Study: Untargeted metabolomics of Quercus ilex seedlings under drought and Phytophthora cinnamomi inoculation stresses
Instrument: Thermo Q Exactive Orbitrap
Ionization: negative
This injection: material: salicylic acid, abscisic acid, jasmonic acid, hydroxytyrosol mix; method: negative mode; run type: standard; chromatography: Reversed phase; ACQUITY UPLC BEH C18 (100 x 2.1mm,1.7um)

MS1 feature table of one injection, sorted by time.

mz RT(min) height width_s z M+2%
683.7287 13.41 1.4e5 7 - -
313.8500 13.41 1.4e5 17 - -
128.0352 13.41 1.3e5 43 - -
661.7469 13.41 1.3e5 45 - -
294.9274 13.41 1.3e5 21 - -
215.0328 13.41 1.3e5 4 - -
180.8997 13.41 1.1e5 5 - -
410.7910 13.43 7.5e5 26 - -
563.7706 13.43 7.1e5 29 - -
390.9002 13.43 3.0e5 24 - -
178.9400 13.43 2.9e5 28 - -
426.8066 13.43 2.6e5 21 - -
238.8632 13.43 1.9e5 10 - -
297.1188 13.43 1.7e5 20 - -
248.8580 13.43 1.5e5 28 - -
193.0504 13.43 1.4e5 20 - -
265.8236 13.43 1.3e5 20 - -
361.8498 13.44 3.3e5 33 - -
97.4228 13.44 2.6e5 8 - -
377.8157 13.44 2.4e5 13 - -
80.9632 13.44 1.8e5 25 - -
445.7599 13.44 1.7e5 14 - -
338.8742 13.44 1.6e5 14 - -
80.9747 13.44 9.0e4 6 - -
151.8964 13.45 3.4e5 24 - -
96.5194 13.45 2.8e5 7 - -
164.9466 13.45 1.9e5 8 - -
131.0711 13.45 1.7e5 18 - -
335.8447 13.45 1.6e5 18 - -
475.7490 13.45 1.4e5 20 - -
329.8661 13.45 1.1e5 14 - -
268.9003 13.45 1.1e5 10 - -
365.8836 13.45 1.1e5 8 - -
387.8455 13.45 1.0e5 5 - -
267.8166 13.45 9.8e4 10 - -
307.8560 13.45 9.1e4 6 - -
358.8193 13.47 1.1e6 27 - -
367.8164 13.47 8.1e5 28 - -
413.8221 13.47 6.5e5 35 - -
245.8624 13.47 4.2e5 26 - -
